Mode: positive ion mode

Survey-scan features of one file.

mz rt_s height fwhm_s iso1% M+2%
262.724 882 1.2e3 11 - -
262.635 882 7.6e2 10 - -
262.949 882 7.4e2 10 16 -
263.080 882 6.0e2 10 60 -
264.077 882 5.0e2 9 51 -
221.173 882 4.6e2 12 - -
264.737 882 1.7e2 10 - -
220.164 883 9.7e2 12 - -
263.738 883 7.0e2 9 - -
261.242 883 4.2e2 12 - -
263.628 883 4.0e2 9 - -
277.241 883 3.3e2 11 - -
264.261 883 4.8e2 11 - -
738.479 883 2.0e2 9 50 -
794.504 884 2.8e2 10 - -
759.431 885 2.6e2 6 57 -
262.225 886 2.5e3 9 - -
799.454 888 7.6e2 15 49 -
282.274 890 1.0e3 12 26 -
783.464 892 2.1e3 8 48 16
469.276 892 1.9e2 9 31 17
581.417 893 1.3e3 9 42 -
757.418 893 2.2e2 7 - -
806.541 896 1.9e2 10 - -
861.513 896 1.8e2 10 58 -
609.269 897 1.7e2 10 44 -
986.603 898 1.0e3 12 58 23
1008.537 898 2.5e2 12 52 25
504.238 898 1.9e2 8 59 -
644.260 898 1.7e2 16 26 -
1263.518 898 2.2e2 10 - -
771.500 899 3.4e2 13 53 -
530.390 899 2.1e2 12 - -
708.270 899 1.9e2 10 56 -
992.561 900 9.3e2 13 - -
703.264 900 4.0e2 11 45 -
1240.530 900 2.8e2 10 - -
1590.853 900 1.7e2 8 50 -
653.261 900 1.5e3 10 49 -
639.279 900 3.0e2 15 - -
699.269 900 1.7e2 11 - -
686.260 900 1.7e2 11 - -
621.219 901 1.3e4 8 - -
1241.526 901 1.2e4 8 75 -
671.272 901 9.8e2 10 - -
655.277 901 8.0e2 10 40 -
1257.529 901 5.0e2 9 79 37
636.260 901 4.8e2 11 - -
635.254 901 4.3e2 10 - -
619.259 901 2.1e2 7 - -
651.248 901 1.9e2 11 - -
669.257 901 1.2e3 10 50 -
689.281 901 3.6e2 10 40 -
1399.756 901 3.3e2 7 95 45
652.258 901 2.3e2 10 - -
531.375 901 1.9e2 9 - -
626.066 901 1.8e2 5 - -
1589.846 901 1.7e2 8 - -
622.251 902 1.3e4 9 - -
621.992 902 7.6e3 8 - -
621.857 902 6.9e3 8 - -
622.859 902 6.6e3 8 11 -
624.065 902 3.0e3 7 63 -
623.038 902 3.0e3 7 - -
623.558 902 2.2e3 7 - -
624.271 902 1.9e3 10 34 10
991.558 902 1.7e3 13 - -
501.354 902 1.5e3 8 37 12
637.267 902 1.2e3 10 41 -
687.267 902 8.0e2 10 45 -
529.386 902 5.4e2 13 - -
761.484 902 5.2e2 9 48 20
624.776 902 4.6e2 9 53 22
645.406 902 4.1e2 9 43 17
993.566 902 3.4e2 13 - -
513.355 902 2.9e2 8 38 -
694.289 902 2.4e2 11 - -
541.387 902 2.3e2 9 - -
623.278 902 7.3e3 10 - -
743.474 902 1.1e3 8 48 -
599.426 902 1.1e3 9 48 -
672.277 902 3.8e2 10 37 -
663.412 902 3.1e2 9 41 -
789.481 902 2.0e2 7 - -
628.476 902 1.8e2 14 - -
817.451 903 9.1e2 9 - -
725.461 903 2.2e2 9 57 -
879.557 903 2.1e2 9 87 35
616.413 903 1.9e2 11 - -
620.259 903 2.7e3 12 - -
1007.534 903 4.2e2 12 - -
685.257 904 2.8e2 11 - -
796.519 904 2.5e3 9 47 -
801.472 905 3.4e3 10 47 16
810.533 905 8.3e2 10 50 27
818.454 905 4.0e2 9 - -
597.418 905 2.7e2 9 50 -
715.405 905 1.9e2 11 - -
822.531 906 2.1e2 10 59 -
791.436 906 1.7e2 5 - -
611.464 907 1.2e3 11 42 -
799.462 907 1.2e3 7 52 -
794.518 907 8.9e2 7 47 -
808.546 907 4.4e2 7 49 -
989.547 907 1.8e2 5 - -
970.607 907 1.8e2 9 51 -
583.430 908 3.5e3 8 46 13
975.565 908 7.7e2 9 57 19
727.477 908 4.7e2 7 55 -
643.257 908 4.2e2 15 - -
313.272 908 2.1e2 11 24 -
775.423 908 1.9e2 5 - -
401.199 908 2.4e2 5 45 -
709.465 908 1.8e2 7 63 30
785.479 909 3.0e3 5 48 16
745.486 909 1.5e3 7 43 15
780.526 909 5.7e2 5 51 28
759.431 909 3.1e2 4 - -
687.292 909 2.2e2 8 - -
613.458 909 1.8e2 5 - -
774.514 910 2.1e2 7 - -
829.507 911 1.2e3 8 53 -
845.495 911 8.1e2 7 50 21
840.547 911 4.3e2 11 52 -
668.281 912 2.1e2 4 - -
641.295 912 2.1e2 5 - -
669.289 913 1.6e3 8 44 18
883.498 913 2.0e2 11 - -
624.282 913 3.2e2 9 - -
968.595 913 3.1e2 7 60 -
589.243 914 4.6e2 8 51 -
653.274 914 2.0e2 7 - -
515.354 914 2.0e2 2 - -
973.550 915 1.0e3 9 56 -
609.449 915 8.7e2 10 44 -
627.464 915 4.2e2 27 45 -
757.414 915 3.5e2 8 50 27
989.528 915 2.2e2 10 - -
783.463 915 4.6e3 7 47 -
581.414 915 3.4e3 7 44 -
792.517 915 5.9e2 8 47 -
743.471 915 5.0e2 7 58 -
861.542 915 4.5e2 5 62 -
702.469 915 2.9e2 10 - -
645.401 915 2.4e2 7 49 -
804.484 915 2.2e2 14 49 -
519.377 915 2.2e2 6 39 -
555.367 915 2.0e2 8 - -
409.197 915 2.0e2 7 48 -
801.472 916 2.8e3 7 49 -
778.515 916 1.4e3 8 54 -
761.481 916 1.2e3 7 52 18
799.444 916 1.1e3 8 50 -
817.450 916 8.8e2 6 52 29
501.355 916 6.3e2 7 40 23
806.538 916 5.6e2 8 54 -
790.465 916 2.4e2 5 - -
601.433 916 2.2e2 16 - -
663.410 916 1.9e2 5 45 -
677.364 916 1.7e2 6 49 -
594.276 916 4.2e3 8 27 6
515.343 916 1.9e2 5 - -
730.420 916 1.7e2 5 - -
715.403 916 1.7e2 7 49 -
593.264 917 7.9e3 8 - -
796.519 917 2.7e3 7 50 19
592.266 917 1.1e3 9 - -
717.398 917 2.7e2 8 - -
625.267 917 2.7e2 8 60 -
752.452 917 2.3e2 5 - -
775.426 917 2.8e2 8 55 32
770.467 917 2.8e2 8 - -
791.419 917 2.7e2 7 - -
763.476 917 1.9e2 4 - -
729.392 917 1.7e2 5 - -
863.557 917 1.7e2 5 - -
780.519 918 2.9e2 16 - -
786.483 920 6.1e2 11 43 -
1005.576 920 5.4e2 7 54 22
808.528 920 1.8e2 10 - -
1000.621 921 3.4e2 7 62 -
745.478 922 4.2e2 8 46 -
815.489 922 8.1e3 7 48 16
810.533 922 5.3e3 7 49 17
599.427 922 1.6e3 14 45 -
831.466 922 1.5e3 7 51 23
838.566 922 8.7e2 6 48 17
613.444 922 7.6e2 6 46 27
789.447 922 7.1e2 8 48 -
469.274 922 2.2e2 7 36 -
307.225 922 2.0e2 7 24 -
821.467 922 1.7e2 7 - -
824.551 923 7.1e2 27 52 18
799.476 923 5.2e2 3 54 -
893.573 923 4.7e2 6 64 23
744.444 923 3.2e2 7 - -
743.388 923 2.6e2 6 - -
631.454 923 2.2e2 7 - -
805.425 923 2.1e2 5 - -
854.559 923 2.0e2 7 61 45
709.381 923 2.5e2 5 44 -
469.280 923 2.3e2 7 35 -
738.430 924 2.1e2 6 58 -
749.409 924 3.5e2 7 46 -
745.451 927 2.3e2 5 - -
762.478 927 1.7e2 10 - -
757.417 927 2.2e2 7 - -
752.463 927 1.7e2 4 - -
783.464 928 1.9e3 6 - -
799.449 928 5.0e2 4 - -
806.537 928 1.9e2 4 59 -
271.271 929 3.0e2 7 - -
773.515 933 7.4e2 12 50 18
593.275 933 2.3e2 9 - -
768.556 933 4.6e2 14 54 23
589.481 933 4.0e2 14 44 -
317.206 933 1.7e2 7 - -
633.413 934 2.4e2 8 46 23
383.255 934 1.8e2 7 30 -
617.419 934 4.9e2 7 47 -
571.467 934 2.3e2 42 47 19
181.120 934 2.2e2 7 - -
815.492 935 1.7e3 6 - -
600.418 935 3.9e2 6 - -
831.472 935 3.6e2 7 - -
782.565 935 3.5e2 31 - -
789.471 935 3.3e2 5 50 -
601.428 935 2.5e2 7 - -
633.408 935 2.3e2 4 48 23
810.535 935 8.4e2 6 52 -
599.418 935 5.1e2 6 - -
785.482 935 3.2e2 8 - -
827.493 937 4.7e2 7 52 -
795.572 937 2.5e2 14 - -
616.501 938 2.3e2 11 - -
801.491 938 2.5e2 7 52 -
985.571 938 1.7e2 14 62 -
616.495 939 2.3e2 14 - -
799.532 940 8.4e2 10 45 -
819.468 940 2.3e2 7 - -
796.553 940 1.7e2 9 - -
803.490 940 7.0e2 6 60 -
798.535 940 5.2e2 5 - -
794.571 940 4.6e2 13 - -
669.287 941 2.2e3 6 44 15
615.494 941 4.8e2 12 - -
668.282 941 4.3e2 6 - -
805.507 941 1.8e2 10 - -
993.572 943 1.7e2 9 74 -
637.264 944 1.3e3 6 44 -
811.496 945 7.4e2 6 - -
785.470 945 2.6e2 7 52 -
787.493 945 2.4e2 6 - -
293.244 946 2.4e2 6 23 -
806.534 946 2.2e2 7 - -
812.516 946 5.2e2 6 - -
585.446 946 2.2e2 6 44 -
609.449 948 5.8e2 8 44 -
627.459 948 4.8e2 7 44 18
789.510 949 2.9e2 8 55 30
813.528 949 2.5e2 4 - -
824.548 949 3.4e3 6 51 19
845.482 949 9.8e2 6 53 28
771.504 949 5.3e2 5 57 -
803.456 949 4.4e2 5 58 -
852.581 949 4.0e2 6 53 25
758.458 949 3.1e2 3 - -
757.403 949 2.2e2 5 - -
759.434 949 2.0e2 6 57 -
541.387 949 1.9e2 4 39 -
829.505 950 3.8e3 6 47 18
529.385 950 7.4e2 6 40 16
798.497 950 4.2e2 6 55 -
743.436 950 3.7e2 6 40 36
838.556 950 2.9e2 4 48 34
673.429 950 2.9e2 6 49 23
763.428 950 2.7e2 4 54 -
752.453 950 2.3e2 6 - -
753.473 950 2.1e2 6 - -
819.439 950 1.9e2 6 62 -
723.389 950 1.8e2 6 51 -
797.436 950 2.1e2 6 - -
723.397 950 2.0e2 5 46 -
827.497 952 6.0e2 5 46 -
583.429 952 1.7e2 9 - -
785.479 953 2.6e2 8 71 -
822.533 953 2.5e2 9 57 -
639.279 954 2.8e2 8 48 -
716.559 954 1.7e2 11 47 -
756.550 955 6.0e2 21 50 18
787.469 955 2.1e2 6 - -
747.459 955 1.8e2 8 50 -
669.256 955 2.1e2 5 46 -
611.463 956 1.6e3 6 44 12
637.268 956 4.9e2 5 46 -
813.512 956 1.2e3 6 48 20
773.518 956 5.1e2 6 54 19
808.555 956 2.7e2 5 50 28
284.293 957 2.6e2 7 - -
755.512 957 2.0e2 8 - -
600.414 958 2.1e2 5 - -
181.121 958 2.0e2 6 13 -
623.282 958 2.6e3 7 44 11
617.418 958 3.0e2 5 43 18
599.409 958 1.8e2 5 - -
591.496 959 4.9e2 13 42 -
953.560 959 1.9e2 13 59 32
601.427 959 1.8e2 6 40 -
937.586 959 7.1e2 14 59 22
622.275 959 5.2e2 10 - -
932.630 959 5.1e2 14 63 23
817.504 959 4.3e2 4 50 -
310.306 960 5.6e2 7 25 -
811.495 963 1.3e3 5 54 -
627.459 963 3.3e2 6 - -
789.513 963 2.3e2 6 55 21
609.448 963 1.0e3 5 42 -
806.539 963 3.8e2 5 50 -
827.474 963 3.4e2 4 52 29
780.550 966 4.3e2 14 52 -
843.521 968 1.0e3 5 47 15
838.566 968 7.5e2 5 49 18
859.491 968 2.3e2 4 - -
859.501 969 1.9e2 5 64 -
101.069 970 5.1e2 57 - -
147.931 971 3.2e2 68 - -
149.931 972 3.0e2 71 - -
629.278 976 3.7e2 5 44 -
1235.558 976 2.0e2 5 85 33
645.257 977 2.3e2 7 - -
608.538 977 1.8e2 3 - -
609.282 978 1.1e4 5 - -
608.181 978 3.2e3 3 - -
610.344 978 1.4e3 5 - -
612.052 978 6.0e2 5 8 -
605.274 978 5.8e2 9 - -
701.282 978 2.7e2 7 - -
712.294 978 2.3e2 6 - -
678.292 978 1.8e2 7 67 -
607.857 978 1.0e4 4 - -
608.844 978 1.0e4 4 - -
609.550 978 7.9e3 6 111 -
609.864 978 4.5e3 5 - -
610.755 978 4.2e3 5 121 -
610.261 978 3.5e3 5 - -
612.261 978 1.9e3 6 - -
607.024 978 9.1e2 4 - -
612.751 978 4.0e2 5 39 -
695.283 978 2.3e2 8 - -
680.308 978 1.8e2 6 61 49
1213.571 979 6.9e3 6 76 32
606.277 979 5.7e3 7 - -
673.287 979 9.1e2 7 43 16
667.280 979 3.9e2 7 - -
648.319 979 2.4e2 6 50 -
1212.567 979 2.0e2 6 - -
664.313 979 1.8e2 6 - -
713.291 979 1.7e2 7 - -
651.279 979 3.1e3 7 40 13
655.275 979 2.1e3 8 44 -
671.273 979 4.8e2 9 56 -
606.502 979 4.0e2 5 - -
646.293 979 2.9e2 5 - -
694.288 979 2.7e2 8 - -
1257.564 979 2.7e2 6 89 42
696.296 979 2.1e2 7 48 -
666.318 979 1.7e2 5 - -
639.279 980 3.4e3 8 39 -
623.287 980 1.4e3 8 37 13
622.280 980 8.7e2 8 - -
638.276 980 6.5e2 7 - -
689.282 980 5.2e2 8 41 21
705.278 980 2.1e2 8 - -
1229.566 980 1.9e2 7 74 -
607.228 980 1.3e4 5 - -
685.286 980 2.0e2 8 42 92
608.003 981 8.3e3 7 - -
637.270 981 3.6e2 9 - -
668.284 981 2.3e2 7 - -
683.273 981 2.1e2 3 61 -
608.535 981 1.9e2 4 - -
608.265 981 1.2e4 6 - -
621.273 981 7.6e2 9 - -
931.537 982 5.8e2 6 54 22
567.440 982 1.8e2 5 46 -
585.447 983 2.3e3 5 41 12
926.581 983 9.6e2 5 53 18
947.515 983 1.7e2 7 66 28
147.931 988 3.3e2 37 - -
149.930 988 3.0e2 37 5 -
579.258 991 1.8e2 4 41 -
345.243 994 2.8e2 6 - -
345.241 995 3.0e2 8 - -
391.276 1000 1.6e3 4 32 -
279.155 1000 1.8e2 3 - -
149.022 1000 2.9e2 4 11 -
371.310 1002 6.2e2 5 - -
785.460 1016 2.5e2 10 - -
855.404 1017 4.0e2 3 - -
567.437 1018 5.9e2 6 - -
